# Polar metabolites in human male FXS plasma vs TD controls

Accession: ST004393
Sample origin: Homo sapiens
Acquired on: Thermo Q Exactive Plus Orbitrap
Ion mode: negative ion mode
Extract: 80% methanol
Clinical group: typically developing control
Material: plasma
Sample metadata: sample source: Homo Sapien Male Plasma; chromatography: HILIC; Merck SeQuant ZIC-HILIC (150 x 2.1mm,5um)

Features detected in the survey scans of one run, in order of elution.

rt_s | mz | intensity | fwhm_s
258 | 104.024 | 1.5e5 | 17
258 | 177.041 | 1.5e5 | 17
258 | 172.051 | 1.5e5 | 24
258 | 79.029 | 1.3e5 | 7
258 | 240.089 | 1.2e5 | 18
258 | 232.084 | 1.2e5 | 26
258 | 197.083 | 1.2e5 | 17
258 | 155.045 | 1.2e5 | 33
258 | 115.029 | 1.2e5 | 19
258 | 92.032 | 1.2e5 | 23
258 | 244.084 | 1.1e5 | 4
258 | 144.019 | 1.1e5 | 22
258 | 180.077 | 1.1e5 | 22
258 | 212.057 | 1.1e5 | 35
258 | 84.019 | 1.1e5 | 7
258 | 178.073 | 1.1e5 | 26
258 | 160.070 | 1.1e5 | 32
258 | 201.089 | 1.0e5 | 33
258 | 135.038 | 9.6e4 | 7
258 | 187.073 | 9.6e4 | 16
258 | 112.003 | 9.5e4 | 9
258 | 222.078 | 9.4e4 | 33
258 | 207.088 | 9.3e4 | 23
258 | 266.116 | 9.2e4 | 37
258 | 219.088 | 9.2e4 | 20
258 | 215.104 | 8.7e4 | 19
258 | 126.030 | 8.5e4 | 19
258 | 189.089 | 8.5e4 | 7
258 | 99.044 | 8.3e4 | 56
258 | 146.046 | 8.2e4 | 22
258 | 221.104 | 8.2e4 | 24
258 | 195.067 | 8.0e4 | 7
258 | 187.081 | 8.0e4 | 7
258 | 204.052 | 7.8e4 | 6
258 | 149.071 | 7.7e4 | 17
258 | 176.093 | 7.6e4 | 7
258 | 296.127 | 6.9e4 | 7
258 | 164.057 | 6.7e4 | 16
258 | 181.051 | 6.6e4 | 9
260 | 132.011 | 3.4e5 | 16
